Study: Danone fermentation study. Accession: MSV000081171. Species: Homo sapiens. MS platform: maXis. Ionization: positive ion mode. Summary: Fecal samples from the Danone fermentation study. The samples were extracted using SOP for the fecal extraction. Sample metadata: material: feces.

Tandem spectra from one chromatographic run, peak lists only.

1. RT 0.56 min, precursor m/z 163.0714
  Peak m/z  INTENSITY
  105.0325         75
  106.9283          3
  115.0774          5
  119.0508          4
  122.0659          9
  137.0622          4
  139.9814         11
  142.0625          6
  163.0744        100

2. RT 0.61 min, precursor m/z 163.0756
  Peak m/z  INTENSITY
  103.9946          9
  104.0444          9
  104.8923          9
  105.0316         83
  111.0201         10
  125.9896          9
  126.0910          6
  139.9821         10
  143.0324          6
  145.0830          8
  154.9474          7
  160.0242          9
  163.0779        100

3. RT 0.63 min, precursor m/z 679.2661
  Peak m/z  INTENSITY
  337.1028         48
  338.1086         11
  365.1355        100
  366.1392         23

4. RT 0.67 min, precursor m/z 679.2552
  Peak m/z  INTENSITY
  337.1035         51
  338.1123          9
  365.0445          4
  365.1367        100
  366.1376         19

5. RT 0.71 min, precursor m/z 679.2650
  Peak m/z  INTENSITY
  149.0597          3
  213.9683          3
  337.1041         54
  338.1155          6
  365.1363        100
  366.1408         19
  551.3958          3

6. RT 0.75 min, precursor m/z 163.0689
  Peak m/z  INTENSITY
  105.0327        100
  105.0977         12
  131.0336         18
  137.9835         10
  141.0966          8
  142.0379          9
  144.0463          8
  148.0530         15
  153.0247          9

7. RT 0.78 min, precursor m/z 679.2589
  Peak m/z  INTENSITY
  309.8616          4
  337.1047         63
  338.1084         11
  365.1361        100
  366.1414         13
  367.1333          5
  651.9826          3

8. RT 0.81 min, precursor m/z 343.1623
  Peak m/z  INTENSITY
   78.0422          3
   88.0751          4
   91.0531          4
  103.0396          5
  105.0343         38
  106.0352          6
  140.0682          4
  143.0497          4
  163.0734        100
  164.0792         26
  167.0450          3
  182.1061          4
  198.0872          4
  203.0473          3
  239.0243          3
  244.0853          3
  258.0678          3
  265.0090          4
  283.0272          3
  283.0822          4
  298.1051          5
  326.8904          3

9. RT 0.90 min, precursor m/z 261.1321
  Peak m/z  INTENSITY
  105.0685         52
  140.9883         60
  143.0014         75
  143.1074        100
  145.0314         58
  158.9965         69
  163.1502         52
  165.1058         48
  173.0919         54
  182.0328         52
  183.0993        100
  192.0846         50
  198.0006         65
  198.1685         79
  202.0718         60
  215.0238         77
  215.9249         48
  217.0488         50
  227.0411         79
  229.0468         54
  239.0365         83
  259.2881         63

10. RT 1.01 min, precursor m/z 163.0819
  Peak m/z  INTENSITY
   83.0151         12
  105.0056          8
  105.0326        100
  118.0480         20
  127.0399         10
  127.0557         21
  127.9730         12
  140.0386         16
  140.0579         16
  144.0087         19

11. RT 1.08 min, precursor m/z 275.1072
  Peak m/z  INTENSITY
  125.0842          7
  134.9420          5
  157.0443         10
  161.0532          6
  192.0664          6
  193.0778          6
  199.0583          7
  208.9508          7
  211.0986          6
  216.0620          7
  216.8931          5
  217.0731          5
  218.0985          6
  219.0140          8
  225.0601         11
  230.9451          5
  233.0650          5
  238.1082          6
  242.2502          6
  256.1780          6
  275.1096        100

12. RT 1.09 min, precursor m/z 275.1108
  Peak m/z  INTENSITY
  112.9149          7
  120.0765          8
  149.0879         14
  158.1140          8
  168.0668         10
  177.1141          8
  179.1288         11
  181.0524          8
  199.0022          9
  209.0760          7
  217.0803          8
  224.0022          9
  228.9858          7
  239.9276          7
  256.0858          6
  256.1140          6
  259.0906          6
  270.9300         11
  275.1099        100

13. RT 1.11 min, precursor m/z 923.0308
  Peak m/z  INTENSITY
  185.9500         10
  229.9230         18
  246.9195          9
  247.9304         25
  248.9170         12
  250.9138         10
  254.9678          9
  299.9277         13
  319.9319         17
  321.9272         35
  339.9380         13
  431.9433         12
  433.9372         10
  453.9414         10
  545.9570         11
  565.9618         50
  657.9614         11
  675.9764          9
  677.9753         72
  678.9796         20
  789.9866        100
  790.9913         20

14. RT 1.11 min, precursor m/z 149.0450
  Peak m/z  INTENSITY
   95.0473          4
  103.0228          6
  105.0332        100
  106.8914          5
  115.9998          9
  125.0206          7
  137.0502          7

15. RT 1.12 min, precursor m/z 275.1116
  Peak m/z  INTENSITY
  105.0332          7
  151.0300          6
  160.0990          6
  168.9195          6
  173.0541         13
  190.0244          5
  198.9595          6
  199.0476          7
  211.0934          8
  217.1034          7
  224.9609          7
  229.0624          6
  233.0708          5
  234.0458          6
  234.9563          6
  239.1336          6
  245.0450          8
  248.0855          6
  251.0913          5
  255.0522          6
  259.1233         12
  275.1086        100

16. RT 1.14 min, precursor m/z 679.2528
  Peak m/z  INTENSITY
  243.1038          5
  337.1051         62
  338.1016          5
  365.1348        100
  366.1417         11
  389.9330          3

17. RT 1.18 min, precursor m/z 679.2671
  Peak m/z  INTENSITY
  185.0863          3
  243.1196          3
  311.1862          4
  337.0245          4
  337.0605          3
  337.1041         56
  338.1057         12
  365.1338        100
  366.1380         31
  392.0916          3
  456.0308          3
  503.1329          3

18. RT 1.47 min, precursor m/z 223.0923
  Peak m/z  INTENSITY
  103.0561          3
  123.0827          3
  149.0634          2
  160.9733          2
  161.0941          3
  166.9857          3
  172.0390          4
  177.0068          4
  178.0185          4
  183.2069          5
  184.0049          3
  188.0856          6
  190.1011          3
  197.0075          4
  200.9511          2
  204.0621          5
  205.0476          2
  207.0172          4
  210.9480          3
  223.0909        100

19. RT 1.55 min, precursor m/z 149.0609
  Peak m/z  INTENSITY
   80.9920          1
   84.0465          2
   97.0584          2
  105.0330         22
  106.0362          4
  118.0323          2
  122.0201          1
  134.0393          3
  136.0547          2
  138.0462          2
  143.0401          2
  149.0594        100

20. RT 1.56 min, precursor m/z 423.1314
  Peak m/z  INTENSITY
  123.0451         43
  124.0434          5
  139.0367         53
  140.0329          5
  147.0412         14
  152.9956          5
  161.0648          5
  180.9888          6
  223.0948         46
  224.1052          5
  225.1099         14
  245.9590          6
  273.0849          5
  277.0932          8
  291.0863        100
  291.1323          6
  292.0412          9
  292.0887         11
  293.0977          8
  306.1478          6
  309.9012          6
  337.1521          7

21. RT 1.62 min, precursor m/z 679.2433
  Peak m/z  INTENSITY
  337.1022         31
  338.1134          3
  339.1192          5
  365.1342        100
  366.1375         18

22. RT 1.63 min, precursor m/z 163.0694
  Peak m/z  INTENSITY
  105.0335         48
  117.9793          5
  163.0731        100

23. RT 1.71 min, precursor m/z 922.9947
  Peak m/z  INTENSITY
  229.9199          8
  245.9348         11
  246.9229          9
  247.9333         26
  250.9171         12
  259.9320          7
  319.9320         10
  321.9285         17
  341.9364         10
  431.9443          8
  433.9393         11
  453.9496         15
  545.9508         10
  563.9633         10
  565.9631         31
  566.9464          7
  657.9609          8
  675.9711          8
  677.9769         76
  678.9844         11
  789.9907        100
  790.9896         10

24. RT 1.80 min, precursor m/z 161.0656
  Peak m/z  INTENSITY
   78.9503          5
   84.9589          6
   97.0670          5
   97.9691          6
  105.0346         12
  123.0177          8
  131.9735          4
  139.0497          6
  143.0742         13
  145.0183          4
  147.0451          7
  148.0383          5
  148.0563         13
  161.0663        100

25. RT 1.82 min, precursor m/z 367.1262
  Peak m/z  INTENSITY
  233.0721          5
  277.0980          4
  321.1204         27
  365.0686          4
  365.1345        100

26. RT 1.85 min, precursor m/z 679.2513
  Peak m/z  INTENSITY
  337.1053         42
  338.1212          5
  365.1353        100
  366.1400         27
  367.1415          4

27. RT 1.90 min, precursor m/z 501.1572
  Peak m/z  INTENSITY
  130.0534         28
  149.0634         54
  154.0640         44
  161.0182         28
  170.0916         34
  174.0121         28
  203.0564         51
  205.0131         31
  221.0721         33
  223.1306         36
  238.9968         38
  293.0698         40
  297.0755         36
  303.0000         42
  313.1400         33
  329.8877         29
  345.1191         53
  385.0969         42
  386.0714         31
  409.1673         36
  498.2107         41
  499.1585        100

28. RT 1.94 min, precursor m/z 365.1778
  Peak m/z  INTENSITY
  132.0485          7
  178.0259          7
  185.0836         10
  189.0392          6
  223.0976         13
  243.0954          8
  251.1322          7
  272.0764          7
  281.1404          6
  285.9148          6
  303.0841          6
  325.0726          9
  327.2236          7
  328.1499          6
  345.1366          7
  347.0442          7
  347.1275          8
  347.1674         61
  348.1743          6
  363.1445         10
  363.2263          7
  365.1819        100

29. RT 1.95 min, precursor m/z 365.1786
  Peak m/z  INTENSITY
  128.0599          9
  144.0825          8
  150.0598          9
  181.0485         17
  201.1099          8
  219.0985          8
  225.0960          8
  226.1094          8
  227.0962          9
  236.2331         11
  243.1265          7
  244.8778          7
  249.7242          7
  259.0731          8
  278.2696          8
  279.0770         11
  298.0884         17
  330.1349         10
  347.1677         57
  362.1904          8
  363.1614         12
  365.1794        100

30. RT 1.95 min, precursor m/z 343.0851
  Peak m/z  INTENSITY
  105.0335         13
  112.0382          3
  133.0951          5
  137.0534          6
  138.0301          4
  140.0499          4
  149.0772          4
  153.0505          5
  163.0747        100
  164.0788         18
  181.0529          8
  182.0570          4
  265.0515          6
  269.1064          3
  283.0249          3
  283.0576         14
  283.0901          5
  284.0722          4
  289.2163          3
  290.0782          4
  324.0901          5
  325.0701          7

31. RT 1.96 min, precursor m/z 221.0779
  Peak m/z  INTENSITY
   97.9681          5
  122.0692          7
  136.0848          7
  162.0274          5
  176.1144          6
  178.0763          6
  184.0749          6
  187.1408          7
  203.0368          9
  209.0831          8
  215.0202         16
  218.0779          9
  221.0804        100

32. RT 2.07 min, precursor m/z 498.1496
  Peak m/z  INTENSITY
  115.0385         10
  133.0490         21
  153.0576          6
  154.0606          5
  167.0710          8
  185.0805        100
  186.0845          5
  187.0943          4
  209.0833         10
  210.0874          4
  215.1174          4
  227.0880          8
  251.1229          4
  268.0667          6
  281.1048          9
  287.0678          5
  295.0453          5
  299.1119         13
  317.1212         11
  337.1061          7
  347.1361          8
  498.1481         45

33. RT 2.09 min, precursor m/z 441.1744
  Peak m/z  INTENSITY
   84.0174          5
  124.0265          5
  126.0565          8
  166.0668          6
  185.0827         11
  202.0853          6
  211.0589          5
  219.0531          8
  221.0751          5
  233.0869          8
  259.0803          9
  263.0181          5
  278.1143          5
  294.1115          5
  335.9959          6
  337.1090          6
  367.1668          5
  389.0847          5
  400.1305          6
  439.1575         16
  439.1910          8
  441.1746        100

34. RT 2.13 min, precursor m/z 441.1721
  Peak m/z  INTENSITY
   85.0232          6
  124.0742          8
  185.0336          9
  214.0846          6
  233.0772         40
  236.0473          8
  236.9689          7
  249.1091          7
  282.1048          6
  284.0935          7
  294.0831         12
  305.1346          9
  319.0740          9
  334.0940          8
  337.1439          7
  339.1109          8
  364.2135          9
  377.0984          8
  385.6929          7
  415.1569          7
  439.1555          7
  441.1757        100

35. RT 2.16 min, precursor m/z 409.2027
  Peak m/z  INTENSITY
   98.0645          4
  144.0758          4
  158.1056          5
  192.8858          4
  206.0336          4
  233.0651          5
  234.0225          6
  249.0674          4
  265.0197          5
  281.1381          4
  284.1158          5
  285.0775          4
  288.0733          5
  291.1234          4
  303.0945          4
  321.1167          6
  365.1501          9
  379.1309          5
  391.1967         16
  392.2187          5
  407.1305          5
  409.2015        100

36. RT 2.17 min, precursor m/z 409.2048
  Peak m/z  INTENSITY
  148.0736          6
  149.0630          4
  173.0414          7
  216.0781          4
  218.9596          5
  225.0228          5
  235.0491          4
  264.1125          5
  268.0708          5
  295.0401          6
  298.1147          4
  311.0997          4
  329.0627          4
  333.1591          7
  376.1337          5
  385.1270          4
  391.1396          9
  391.1947         39
  392.1950         11
  407.1429         11
  407.1883          6
  409.2069        100

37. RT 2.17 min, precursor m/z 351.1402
  Peak m/z  INTENSITY
   87.0455          5
  166.0827          4
  167.0689          4
  197.0923          3
  205.0892          8
  209.1019          5
  226.0636          4
  239.1348          3
  255.1039          3
  274.0089          3
  283.0925          7
  284.1052          4
  291.1496          3
  303.1181          8
  315.1229         12
  316.1140          3
  349.1101          6
  349.1826        100
  351.1418          4

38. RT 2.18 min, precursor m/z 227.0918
  Peak m/z  INTENSITY
   92.0262          6
  105.0348          7
  123.0474          7
  139.9623          5
  140.0479         16
  145.1038          5
  149.0596         10
  153.0877          7
  155.0700         42
  156.0742          7
  163.9404          6
  173.0829         10
  179.0695          6
  181.0507         84
  181.0832         11
  182.0538          8
  191.1354          5
  209.0791         15
  209.1482          5
  216.0690          5
  219.1159          5
  227.0931        100

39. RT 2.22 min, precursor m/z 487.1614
  Peak m/z  INTENSITY
  159.0022          4
  173.0774          6
  209.0796         54
  210.0812          3
  301.0189          5
  301.0719        100
  302.0737         10
  303.0701         12
  334.1004          3
  394.1784          3
  397.1852          4

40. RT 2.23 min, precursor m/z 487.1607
  Peak m/z  INTENSITY
  130.0638          8
  147.0028          8
  205.0860          8
  209.0763         52
  209.1169         11
  211.0971         17
  233.0657          9
  251.0658          9
  258.0572         15
  279.1271         15
  281.1323         12
  283.0328         10
  299.1429          8
  301.0307          9
  301.0723        100
  302.0753         36
  307.1190         16
  309.0796          8
  318.0159          9
  325.0771          9
  470.1831         10
  483.2199          8

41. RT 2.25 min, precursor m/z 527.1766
  Peak m/z  INTENSITY
  112.0781          4
  177.0209          6
  204.0868          4
  221.0537          3
  233.0701          5
  251.1323          7
  256.1231          4
  269.1451          3
  279.7787          4
  283.1057          4
  283.1542          8
  312.1136          5
  318.1024          4
  329.0788          7
  337.1024         31
  338.0994          5
  383.1230          5
  408.2174          3
  465.1808          5
  467.1514          5
  468.1569          5
  527.1772        100

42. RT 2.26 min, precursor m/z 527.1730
  Peak m/z  INTENSITY
  149.0663          4
  215.0174          4
  240.0825          4
  242.0778          4
  251.1202          4
  267.0899          5
  267.1212          5
  269.1311          5
  283.1498          6
  295.1135          6
  314.1576          5
  329.0715          5
  337.1057         15
  338.1072         16
  390.0414          6
  425.1588          5
  450.2722          4
  465.1804          4
  497.6002          5
  525.1589          9
  525.2383          6
  527.1732        100

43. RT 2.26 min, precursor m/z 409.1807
  Peak m/z  INTENSITY
   91.0515         20
  124.0391         27
  127.0371         37
  184.9661         24
  197.0638         32
  225.0896         22
  225.9956         20
  268.0786         34
  269.0821         33
  273.0556         20
  310.7562         24
  317.1169         20
  326.0201         27
  329.0957         21
  337.2236         21
  347.1645         21
  373.0639         21
  375.1754         20
  403.0642         24
  407.1861        100
  407.2476         33
  407.2708         29

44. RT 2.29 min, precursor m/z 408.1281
  Peak m/z  INTENSITY
  106.0267         50
  111.0416         14
  124.0375         36
  125.0419         14
  147.1204         12
  151.0363         14
  193.0471         14
  194.0510         16
  194.1000         15
  203.0991         16
  205.9563         18
  226.0074         12
  244.1170         12
  250.0651         40
  268.0866         44
  271.1315         13
  298.1194         19
  299.0936         15
  341.0311         13
  391.1960         14
  406.1511         19
  408.1314        100

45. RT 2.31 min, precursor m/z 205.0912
  Peak m/z  INTENSITY
   91.0521          5
  105.0326          5
  114.0603          5
  114.9690          7
  126.0461          5
  139.0523          7
  143.0052          4
  144.9891          4
  148.0406          4
  161.0642         12
  162.0527          5
  163.0507          5
  164.0439          5
  168.0678          4
  175.0748          6
  183.0802         28
  184.0638          5
  187.0954          7
  188.9687          4
  195.0493          5
  197.0125          4
  205.0892        100

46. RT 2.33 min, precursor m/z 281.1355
  Peak m/z  INTENSITY
   81.0709          3
   95.0500          3
   95.0882          3
  116.0693          3
  134.0747          3
  147.0408          3
  151.0420          4
  156.0072          4
  163.0779          2
  165.0250          3
  169.0630          2
  202.0648          2
  205.0959          3
  207.1419          3
  258.9204          5
  261.0703          3
  265.0614          3
  265.1416         13
  268.0450          3
  270.9366          3
  279.0990          5
  281.1353        100

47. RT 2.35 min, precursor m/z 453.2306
  Peak m/z  INTENSITY
   95.0867          5
  101.0591          7
  127.0382          6
  137.0330          8
  152.0735          6
  179.0001          6
  251.1334          6
  262.0796          6
  286.1121          9
  298.1268          6
  331.1305          5
  332.9009         11
  341.2382          7
  405.1293          7
  405.8121          7
  409.1674          7
  435.2213         48
  436.2235          9
  451.0452          6
  451.1337          6
  451.2134         39
  453.2307        100

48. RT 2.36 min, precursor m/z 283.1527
  Peak m/z  INTENSITY
  103.0562          3
  105.0346          3
  107.0527          3
  121.0656          4
  128.9873          4
  129.0899          3
  135.0560          3
  144.1132          3
  153.1275          3
  217.0766          3
  220.1839          4
  249.1039          4
  252.0501          3
  261.0425          4
  265.1053          4
  265.1375         11
  266.1445          5
  267.1218          4
  267.1538          3
  270.0663          4
  281.1360         16
  283.1512        100

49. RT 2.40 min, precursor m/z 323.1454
  Peak m/z  INTENSITY
  124.0757         12
  133.0851          6
  135.0799          8
  160.1181          6
  163.0771         10
  175.0993          8
  193.1091          7
  196.1148          8
  215.0167         11
  221.0992          6
  223.0440          6
  226.0647         11
  234.0306          6
  252.1416          7
  267.0504         10
  270.1150          6
  280.6952          9
  305.1342          9
  319.9566          6
  321.0361          8
  321.1342         15
  323.1491        100

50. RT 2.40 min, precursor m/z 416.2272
  Peak m/z  INTENSITY
   99.0455          5
  102.1018          4
  116.0693          4
  123.1149         24
  139.0456          5
  149.0579          6
  159.0645         17
  185.0658          5
  198.2352          5
  202.0694          5
  202.1059         33
  216.1237         52
  217.1073          5
  230.2815          5
  237.1283          6
  242.1380          5
  271.1705          5
  293.1289          5
  301.0114          5
  337.1096          7
  381.1878          5
  416.2307        100

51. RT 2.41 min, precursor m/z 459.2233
  Peak m/z  INTENSITY
  131.1005          7
  178.1213          9
  209.0743         10
  226.0834          7
  233.0833          9
  249.0931          9
  251.1251          8
  283.1615          8
  312.0667          8
  338.0469          7
  355.1737         11
  356.0653         10
  361.9591         10
  403.1275          9
  415.1459         10
  427.1006          9
  441.2050         11
  456.2101         10
  456.2525         11
  457.1600          8
  457.2108         11
  459.2249        100

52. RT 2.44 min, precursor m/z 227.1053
  Peak m/z  INTENSITY
   99.0467          6
  100.0731         10
  121.0673          9
  121.1001         13
  122.1004          7
  127.0714          7
  129.0775          7
  135.0786          7
  139.1090          6
  143.0902          8
  149.0592          8
  150.0586          7
  161.0636         16
  163.0317          9
  163.9381          7
  171.0509          6
  174.0738          7
  180.1467          6
  181.0211         12
  183.0753          9
  205.0877         16
  227.1043        100

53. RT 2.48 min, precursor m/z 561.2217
  Peak m/z  INTENSITY
  213.0433         13
  214.0495          3
  231.0541         29
  232.0584          4
  249.0649         30
  250.0676          4
  337.1034          6
  385.1586          3
  387.1331        100
  388.1365         22
  389.1366          4
  405.1402          6

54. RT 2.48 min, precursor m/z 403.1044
  Peak m/z  INTENSITY
  174.9992         13
  184.9839         12
  187.0053          9
  196.0600          9
  203.0517          9
  211.0060         17
  213.0490         11
  229.0190          9
  230.1369         10
  231.0209         10
  233.0900         10
  246.0395          9
  247.0285         62
  255.1060         12
  265.0378         21
  265.0742          8
  306.1680         10
  307.1392          9
  353.1032          9
  357.1029          9
  401.1483         10
  403.1032        100

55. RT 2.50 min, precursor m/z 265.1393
  Peak m/z  INTENSITY
   84.0820          5
   86.0614          4
  105.0312          8
  118.0408          4
  149.0611          5
  155.0542          4
  158.0403          5
  165.0877          5
  170.0202          7
  179.0088          5
  189.0907          4
  190.0380          6
  195.0556          6
  207.0997         35
  213.0455          4
  215.0164         12
  221.1502          7
  223.0829          5
  231.0644          7
  249.0950          8
  256.0865          9
  265.1407        100

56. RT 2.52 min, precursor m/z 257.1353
  Peak m/z  INTENSITY
   85.0292          9
   86.0330          8
   99.0448          6
  120.0845          6
  121.0998          6
  123.0385          9
  132.0919          6
  146.1103          9
  157.0661          7
  158.1159          7
  165.0900          7
  181.1217          9
  185.1027          8
  196.9994          8
  201.1231          6
  206.0390          7
  207.0535          7
  221.1155          6
  231.0521          6
  239.1560         13
  246.0852          7
  257.1375        100

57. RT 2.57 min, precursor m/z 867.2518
  Peak m/z  INTENSITY
  156.0102         17
  249.1123         20
  267.1230         15
  283.1512          3
  285.0199        100
  286.0220         12
  287.0155         21
  605.2092          5
  865.2900          3

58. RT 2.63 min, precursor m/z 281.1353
  Peak m/z  INTENSITY
  108.0447         15
  123.0385         17
  124.0498          7
  139.0379         18
  141.0543          8
  146.0331          8
  147.0395          8
  151.8113         10
  173.1339         10
  176.1018          8
  189.0780          7
  195.1052         15
  209.0765         11
  214.9297          8
  223.1344         10
  225.1183         13
  251.0455          8
  253.0625          8
  258.8830          7
  258.9268          9
  279.2057          7
  281.1355        100

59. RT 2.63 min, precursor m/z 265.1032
  Peak m/z  INTENSITY
  105.0355          6
  129.0752         12
  133.1024          8
  145.1110          7
  148.0830          6
  170.0677          9
  184.8942          6
  191.0777          8
  192.0708          6
  198.9630          6
  207.1093          8
  211.1177          5
  217.0861          5
  225.0760          6
  229.1211          8
  239.1009          6
  247.0888          6
  247.1322          6
  249.1106         15
  256.1254          7
  263.1346          6
  265.1040        100

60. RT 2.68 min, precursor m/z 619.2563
  Peak m/z  INTENSITY
  120.0814         11
  204.9801         12
  211.0945         12
  221.2785         13
  247.9339         13
  277.9391         12
  291.1203         13
  305.1274         23
  307.1522         52
  309.1318         26
  311.1439         41
  336.0980         18
  337.1057         44
  338.1118         18
  349.1040         21
  365.1237         15
  371.0287         14
  396.1281         14
  540.0024         14
  616.2437         12
  617.1980         11
  619.2551        100

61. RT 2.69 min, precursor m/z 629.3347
  Peak m/z  INTENSITY
  117.8496         13
  155.0680         13
  181.0475         22
  205.0422          9
  211.0659          8
  275.0672         11
  303.1057          9
  307.1492         10
  325.1693          9
  330.1105          8
  337.0801         10
  337.1098          9
  340.3698          8
  417.1231         10
  425.1456         11
  469.2052         12
  520.6496         11
  568.2776          9
  611.3246         45
  612.3231          9
  627.3228         12
  629.3414        100

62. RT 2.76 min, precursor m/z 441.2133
  Peak m/z  INTENSITY
   98.0566          7
  115.0883          9
  131.0499         12
  137.0682          8
  157.1129         11
  181.0538         11
  185.0128          8
  199.0287         10
  211.1417          8
  223.0750          8
  225.0870         24
  231.0593          8
  233.0784         14
  245.0744          9
  249.1063          8
  295.1460         11
  297.0413          7
  313.1355          8
  364.1628          8
  424.1556          8
  439.1783         10
  441.2128        100

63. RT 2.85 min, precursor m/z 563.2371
  Peak m/z  INTENSITY
  167.0682         11
  209.0485          8
  227.0603          8
  245.0730         18
  249.1108         12
  263.0790         19
  265.0933          9
  267.1526         26
  284.1281         10
  285.1401         13
  301.0911         13
  303.0886          9
  319.1051        100
  320.1143         28
  320.1569         11
  321.1018         12
  337.1071         10
  353.0916          8
  391.1863          9
  547.2294          9
  561.2200         10
  563.2361         49
